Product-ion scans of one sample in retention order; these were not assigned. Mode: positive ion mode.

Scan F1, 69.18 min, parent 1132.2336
[552.855, 91];
[553.896, 3];
[566.879, 14];
[580.870, 100]

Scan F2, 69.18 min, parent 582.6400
[324.675, 7];
[325.662, 10];
[352.719, 4];
[353.717, 6];
[564.059, 100]

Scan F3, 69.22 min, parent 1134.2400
[296.331, 4];
[297.334, 4];
[552.607, 51];
[553.610, 96];
[554.613, 45];
[580.638, 46];
[581.641, 100];
[582.644, 54]

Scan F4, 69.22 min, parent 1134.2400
[552.839, 47];
[553.826, 85];
[554.814, 45];
[567.892, 3];
[580.862, 44];
[581.863, 100];
[582.843, 50]

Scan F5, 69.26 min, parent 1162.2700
[580.638, 51];
[581.641, 100];
[582.645, 51]

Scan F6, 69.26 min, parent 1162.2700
[580.901, 48];
[581.880, 100];
[582.859, 49]

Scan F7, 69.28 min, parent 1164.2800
[580.638, 18];
[581.641, 67];
[582.644, 100];
[583.648, 66];
[584.650, 17]

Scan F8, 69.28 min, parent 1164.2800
[580.908, 16];
[581.909, 67];
[582.880, 100];
[583.863, 67];
[584.850, 16]

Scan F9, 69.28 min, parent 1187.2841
[296.330, 17];
[300.326, 12];
[324.360, 7];
[328.356, 4];
[352.393, 8];
[356.389, 4];
[562.624, 6];
[580.638, 100];
[581.639, 11];
[582.643, 4];
[590.660, 6];
[606.654, 7];
[607.657, 14];
[608.668, 98]

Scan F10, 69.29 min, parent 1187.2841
[580.811, 69];
[581.791, 10];
[582.759, 5];
[606.831, 7];
[607.913, 14];
[608.851, 100]

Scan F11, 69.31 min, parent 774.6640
[580.895, 100];
[756.074, 13];
[757.045, 22];
[758.004, 3]

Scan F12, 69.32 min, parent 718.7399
[577.776, 22];
[663.021, 9];
[683.917, 7];
[686.181, 3];
[687.020, 4];
[699.953, 8];
[701.001, 33];
[701.956, 100]

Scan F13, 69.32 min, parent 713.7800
[132.138, 20];
[133.142, 7];
[580.638, 7];
[581.641, 54];
[582.645, 100]

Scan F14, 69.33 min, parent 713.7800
[580.915, 18];
[581.893, 100];
[582.848, 56];
[583.545, 3];
[695.992, 5]

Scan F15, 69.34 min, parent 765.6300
[653.504, 15];
[709.567, 100];
[765.630, 22]

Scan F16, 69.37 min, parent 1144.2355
[552.795, 27];
[556.621, 19];
[557.704, 27];
[564.858, 61];
[566.852, 24];
[568.673, 18];
[578.924, 15];
[580.982, 100];
[582.763, 16];
[592.952, 22];
[603.729, 15];
[697.023, 15];
[806.572, 16];
[891.880, 20];
[972.045, 17];
[1084.285, 17];
[1112.423, 16];
[1126.429, 67]

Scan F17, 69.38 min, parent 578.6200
[124.994, 6];
[138.831, 6];
[146.972, 6];
[169.024, 7];
[193.818, 8];
[295.978, 7];
[364.858, 7];
[430.314, 6];
[441.377, 6];
[510.884, 6];
[513.123, 7];
[578.621, 100]

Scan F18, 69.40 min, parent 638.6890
[352.798, 9];
[353.695, 8];
[371.680, 7];
[401.494, 9];
[485.740, 6];
[501.726, 6];
[575.908, 23];
[579.985, 9];
[583.149, 9];
[583.898, 14];
[591.786, 8];
[593.940, 10];
[604.003, 10];
[604.891, 6];
[607.691, 5];
[621.031, 17];
[621.872, 100];
[622.929, 26]

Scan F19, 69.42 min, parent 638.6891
[315.725, 7];
[352.692, 20];
[371.722, 8];
[400.336, 5];
[422.665, 7];
[550.851, 4];
[575.599, 6];
[578.059, 7];
[578.915, 11];
[582.421, 15];
[590.951, 7];
[593.848, 7];
[603.207, 4];
[603.857, 4];
[619.834, 8];
[620.867, 100];
[621.821, 28]

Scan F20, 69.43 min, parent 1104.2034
[296.331, 5];
[524.575, 90];
[552.607, 30];
[580.638, 100]

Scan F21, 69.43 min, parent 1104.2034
[524.805, 81];
[552.836, 27];
[580.867, 100]

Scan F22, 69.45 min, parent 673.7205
[151.173, 4];
[193.120, 5];
[533.749, 4];
[547.854, 4];
[560.798, 4];
[589.812, 4];
[613.846, 4];
[615.816, 5];
[617.878, 3];
[637.860, 6];
[655.004, 9];
[655.872, 100];
[656.950, 8]

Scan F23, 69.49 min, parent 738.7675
[580.913, 18];
[597.810, 8];
[606.862, 19];
[607.951, 56];
[650.940, 9];
[656.006, 10];
[670.039, 7];
[673.861, 12];
[675.898, 7];
[678.971, 9];
[680.994, 23];
[682.857, 19];
[685.977, 11];
[703.883, 22];
[720.092, 24];
[720.976, 100];
[721.990, 43];
[724.061, 7]

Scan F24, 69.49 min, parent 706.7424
[184.119, 6];
[243.301, 4];
[622.920, 11];
[632.922, 5];
[653.875, 11];
[671.079, 7];
[671.932, 100];
[672.918, 5];
[674.997, 3];
[687.991, 13];
[688.981, 48];
[689.934, 33]

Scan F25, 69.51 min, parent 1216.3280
[95.090, 4];
[128.162, 4];
[231.054, 5];
[238.085, 4];
[276.742, 5];
[328.358, 5];
[356.391, 5];
[416.173, 4];
[565.523, 6];
[580.638, 61];
[589.559, 5];
[598.595, 4];
[598.669, 4];
[610.715, 4];
[613.505, 23];
[628.532, 5];
[636.699, 100];
[655.562, 8]

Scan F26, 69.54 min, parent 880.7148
[523.683, 15];
[579.872, 15];
[597.612, 42];
[598.837, 48];
[599.806, 56];
[600.762, 70];
[616.811, 14];
[667.856, 15];
[712.908, 14];
[767.967, 18];
[768.982, 16];
[782.852, 14];
[824.291, 14];
[825.210, 16];
[845.745, 15];
[862.199, 51];
[863.045, 85];
[864.076, 100]

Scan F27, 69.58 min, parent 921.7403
[552.881, 20];
[575.742, 10];
[576.855, 15];
[580.853, 51];
[597.723, 10];
[598.831, 11];
[599.783, 21];
[600.760, 29];
[601.750, 21];
[602.721, 19];
[624.743, 9];
[626.755, 12];
[861.934, 16];
[862.971, 11];
[887.154, 11];
[903.182, 12];
[904.111, 53];
[905.074, 100]

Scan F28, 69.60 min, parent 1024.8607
[464.492, 78];
[543.710, 6];
[561.697, 100];
[562.345, 4];
[589.731, 3];
[606.810, 4];
[686.787, 36];
[714.734, 18];
[784.862, 18];
[1007.184, 16]

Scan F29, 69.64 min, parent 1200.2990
[571.753, 12];
[580.887, 51];
[596.760, 39];
[597.725, 28];
[599.852, 9];
[611.676, 6];
[612.814, 9];
[613.718, 62];
[614.765, 6];
[620.884, 100];
[625.835, 7];
[639.678, 29];
[641.842, 21];
[1106.617, 6];
[1140.466, 22];
[1164.538, 7];
[1168.478, 7];
[1182.422, 35]

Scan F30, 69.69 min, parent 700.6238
[364.370, 4];
[390.401, 5];
[580.970, 6];
[581.883, 33];
[582.886, 100];
[583.882, 35];
[681.942, 10];
[682.918, 18];
[683.826, 66]

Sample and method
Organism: Homo sapiens
Mass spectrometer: LTQ Orbitrap Velos
Sample: time: 12 h; method: lipidomics LC-MS/MS positive mode, HSS T3 column, LTQ Orbitrap Velos; treatment: mock infection; material: primary human airway epithelial cells
Project: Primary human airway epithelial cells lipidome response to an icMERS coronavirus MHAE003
